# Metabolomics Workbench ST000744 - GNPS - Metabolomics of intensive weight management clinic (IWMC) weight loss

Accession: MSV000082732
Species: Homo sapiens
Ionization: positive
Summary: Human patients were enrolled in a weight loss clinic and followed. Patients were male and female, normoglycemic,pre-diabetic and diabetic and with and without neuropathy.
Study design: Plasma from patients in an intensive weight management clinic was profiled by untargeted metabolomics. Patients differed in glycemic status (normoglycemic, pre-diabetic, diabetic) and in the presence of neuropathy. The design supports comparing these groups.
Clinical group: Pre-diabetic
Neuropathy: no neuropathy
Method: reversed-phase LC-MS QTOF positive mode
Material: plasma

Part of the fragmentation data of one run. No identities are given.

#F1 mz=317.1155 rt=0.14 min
#mz;Relative
317.1179;100.0
256.9652;43.2
98.9745;4.4
298.9574;2.9
282.2502;2.9
128.9500;2.8
257.9715;2.5
59.0629;2.5
88.1116;1.8
258.2470;1.7
196.9169;1.6
274.9674;1.6
300.2384;1.5
256.9043;1.4
300.1827;1.2
102.0917;1.1
86.1048;1.0
272.9843;1.0
246.2324;1.0
154.9320;0.9

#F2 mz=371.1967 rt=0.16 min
#mz;Relative
371.1970;100.0
59.0623;73.0
268.9739;15.9
129.0529;15.3
259.1909;11.0
354.3723;9.7
268.2640;6.2
111.0428;5.9
147.0640;5.8
157.0925;5.6
88.1115;4.3
354.3430;4.1
128.9530;3.6
267.0115;3.6
166.9547;3.3
326.9303;3.2
101.0615;3.0
354.3058;3.0
57.0719;2.6
355.2123;2.6
135.1174;2.3
71.0907;1.5
159.1150;1.5
89.1152;1.5
353.1962;1.5

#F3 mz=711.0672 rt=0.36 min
#mz;Relative
338.0402;100.0
444.0435;90.4
499.0424;88.8
497.0457;88.2
446.0409;65.2
391.0420;62.2
336.0432;54.9
605.0440;44.4
340.0370;39.6
393.0376;33.6
285.0381;30.9
552.0428;29.8
389.0433;25.4
442.0463;25.2
658.0479;25.0
283.0411;21.3
550.0474;19.1
603.0498;17.6
495.0482;16.1
287.0353;8.2
177.0374;7.7
551.0451;5.6
230.0392;5.2
179.0341;5.0
656.0498;5.0
232.0360;5.0
445.0427;3.5
604.0473;2.6

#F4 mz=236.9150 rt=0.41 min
#mz;Relative
138.9383;100.0
136.9400;56.7
236.9159;41.6

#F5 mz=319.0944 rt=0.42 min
#mz;Relative
138.9380;100.0
319.0987;60.5
136.9397;60.2
220.9416;52.9
236.9154;31.1
218.9429;27.2
234.9146;4.3
274.9095;2.5
258.9807;2.5

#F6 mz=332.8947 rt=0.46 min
#mz;Relative
136.9399;100.0
234.9169;85.1
332.8949;42.1

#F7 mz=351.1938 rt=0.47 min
#mz;Relative
351.1911;100.0
112.8958;18.1
268.8301;17.5
268.9966;15.7
252.8594;8.1
186.9976;7.6
269.1129;6.3
104.9905;6.0
253.1162;5.9
136.9411;5.7
114.8910;4.5
291.0688;4.1
333.0532;4.0
253.1004;3.9
269.0919;2.5
291.0920;2.4
291.1097;2.4
253.0616;2.2
275.0985;2.1
251.1050;2.0
291.0449;1.6
291.1406;1.6
277.0697;1.5
269.0328;1.5
253.1372;1.5
176.8720;1.2
170.8572;1.2
269.1405;1.0

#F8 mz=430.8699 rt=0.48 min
#mz;Relative
234.9167;100.0
332.8949;93.7
136.9392;79.0
430.8744;30.7
371.0003;13.0
333.1261;6.0
176.8742;3.6
251.0395;3.4
133.0668;2.1

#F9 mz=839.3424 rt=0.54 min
#mz;Relative
453.1682;100.0
425.1374;53.4
839.3443;12.9

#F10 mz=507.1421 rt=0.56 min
#mz;Relative
425.1371;100.0
507.1403;11.9
409.1651;3.3

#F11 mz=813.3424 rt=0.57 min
#mz;Relative
427.1372;100.0
426.1411;50.9
425.1361;33.4
453.1680;30.0
455.1718;4.7
399.1800;3.2
454.1745;2.7

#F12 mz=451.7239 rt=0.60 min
#mz;Relative
416.3089;100.0
416.3390;67.1
434.3281;57.7
433.3402;53.2
231.1776;45.4
434.3408;44.4
354.0811;44.1
357.2853;32.2
435.3299;26.7
415.3161;26.1
356.2815;24.1
161.1252;21.6
341.2668;15.7
304.1890;14.9
133.0865;14.8
415.3003;8.7
381.2849;8.3
201.1645;6.0
119.0832;4.7

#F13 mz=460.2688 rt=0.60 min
#mz;Relative
460.2720;100.0
415.2146;16.7
119.0846;14.0
443.2074;13.9
135.0795;4.0
281.1407;2.2
74.0980;1.2
107.0858;0.8
175.0616;0.7
133.0629;0.6
425.3459;0.5
397.3391;0.5

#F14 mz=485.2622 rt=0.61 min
#mz;Relative
485.2667;100.0
71.0616;33.0
450.3570;6.2
432.3247;3.7
425.1280;3.1
185.0201;2.5
468.3503;2.3
283.1759;2.0
99.0924;1.9
124.9917;1.9
279.2287;1.8
245.0465;1.7
425.1470;1.3
133.0889;1.1
431.3465;1.1
431.3653;1.1
425.1118;1.1
240.1453;1.0
468.3812;0.9
449.3556;0.8
449.3735;0.8
414.2985;0.8

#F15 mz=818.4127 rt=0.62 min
#mz;Relative
415.2143;100.0
432.2401;58.9
818.4191;38.0
387.1823;27.1
404.2079;19.3
119.0852;8.8
281.1399;5.0
267.1231;2.5
135.0793;2.0

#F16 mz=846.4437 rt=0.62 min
#mz;Relative
415.2126;100.0
432.2395;55.2
846.4473;21.9
119.0853;12.9
281.1392;11.0
135.0804;4.6
397.2032;3.4
295.1191;3.3

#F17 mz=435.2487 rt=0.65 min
#mz;Relative
418.2206;100.0
435.2468;31.0
119.0845;22.0
120.0877;21.3
136.0820;8.6
135.0786;8.0
121.0909;6.6
417.2216;5.1
283.1450;4.4
284.1470;4.2
137.0855;3.6
229.0030;2.3
282.1397;2.3
400.2078;2.1

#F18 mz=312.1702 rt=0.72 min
#mz;Relative
227.0695;100.0
169.0635;60.5
141.0687;44.5
197.0585;20.7
199.0747;19.1
112.0749;14.1
131.0480;6.7
115.0537;5.5
164.1051;3.9
69.0705;3.6
161.0591;3.5
295.2259;2.5
103.0545;2.2

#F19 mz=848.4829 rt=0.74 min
#mz;Relative
416.2166;100.0
415.2131;67.5
417.2192;65.8
433.2431;44.6
434.2455;31.2
432.2402;31.1
119.0846;13.4
281.1384;5.6
120.0883;4.7
282.1420;4.2
135.0798;3.2

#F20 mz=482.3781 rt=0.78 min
#mz;Relative
447.3486;100.0
465.3581;79.7
429.3379;68.4
482.3809;60.7
411.3291;37.6
401.3417;29.8
422.2232;14.5
387.3269;13.7
419.3531;12.1
405.3364;6.1
279.2338;4.9
315.2336;4.7
351.2552;4.4
393.3121;4.2
307.2565;4.2
317.2431;4.1
383.3319;4.1
331.2658;3.9
333.2508;3.7
283.1788;3.7
327.2650;3.7
301.2146;3.6
277.2166;3.0
305.2485;3.0
161.1304;2.9
331.2473;2.9
313.2440;2.8
464.3578;2.7

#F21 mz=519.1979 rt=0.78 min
#mz;Relative
437.1949;100.0
519.1986;25.6
459.1761;16.6
416.2148;6.9
502.2898;4.5

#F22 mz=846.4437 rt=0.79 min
#mz;Relative
415.2126;100.0
432.2395;29.6
846.4469;16.5
119.0854;9.4
281.1393;8.1
135.0801;2.9

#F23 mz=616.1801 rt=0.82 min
#mz;Relative
616.1756;100.0
230.2470;11.4
557.1664;10.0
415.2581;1.3
529.2081;1.3
599.4589;1.3
598.2449;1.1
498.1318;1.0
415.2071;1.0
437.1893;0.9
512.1201;0.7
556.1263;0.6
556.1630;0.6
556.2328;0.6

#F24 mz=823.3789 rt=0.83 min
#mz;Relative
437.1948;100.0
823.3771;80.7
409.1691;42.7
453.1662;14.9
455.1718;14.3
454.1705;8.1
408.1877;3.2
438.1906;2.3
439.1896;2.3
438.2085;2.1

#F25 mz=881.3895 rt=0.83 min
#mz;Relative
467.1842;100.0
881.3945;26.4
453.1666;20.7

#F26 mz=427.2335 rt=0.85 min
#mz;Relative
427.2358;100.0
59.0624;18.1
410.3195;2.9
363.3232;2.6
391.3243;2.4
409.3230;1.6
373.3093;1.4
284.1743;1.1
119.0838;0.9
345.3179;0.7
283.1719;0.5

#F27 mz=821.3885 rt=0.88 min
#mz;Relative
437.1945;100.0
407.1832;86.3
453.1678;82.9
821.3818;70.1

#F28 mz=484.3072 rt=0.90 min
#mz;Relative
484.3072;100.0
88.1124;35.2
431.3524;32.3
449.3625;29.6
467.3731;28.8
403.3575;21.9
413.3430;16.1
389.3452;4.9
395.3320;2.0
385.3495;1.5
291.2327;1.3
88.0761;1.3
371.3324;1.1
331.2602;1.1
283.1740;1.1
273.2540;1.1
279.2293;1.0
349.2768;1.0
317.2515;1.0
353.3209;0.9
305.2513;0.9
367.2809;0.8
467.2290;0.8
319.2260;0.8
100.1105;0.8
95.0856;0.8
405.3377;0.7
149.1337;0.7

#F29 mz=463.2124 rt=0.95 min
#mz;Relative
463.2139;100.0
59.0625;12.6
381.1139;7.1
422.1846;5.5
445.3332;4.6
365.1403;3.7
433.1859;2.9
227.0258;1.6
427.2993;1.6
428.3237;1.5
427.3388;1.2
409.3142;1.0
399.3089;0.9
391.3251;0.9
359.2134;0.8
403.1423;0.8
446.1290;0.8
403.2103;0.8
301.1392;0.8
446.2458;0.6
445.3120;0.6
421.1762;0.6
147.1114;0.6
187.1503;0.5
399.3262;0.5
239.1241;0.5
445.3918;0.5

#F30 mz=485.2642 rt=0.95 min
#mz;Relative
432.3558;100.0
468.3768;90.0
404.3650;79.6
88.1124;78.3
450.3664;77.3
414.3483;51.3
71.0619;48.4
467.3720;35.1
89.1168;17.1
390.3429;15.9
59.0621;14.8
449.3632;14.4
396.3401;9.0
281.2473;8.1
413.3369;7.5
403.3495;6.3
291.2293;6.0
119.0838;5.9
431.3458;5.7
431.3667;5.7
332.2696;5.0
386.3586;4.7
274.2612;4.7
319.2694;3.9
149.1292;3.8
403.1199;3.8
334.2863;3.6
368.3464;3.5
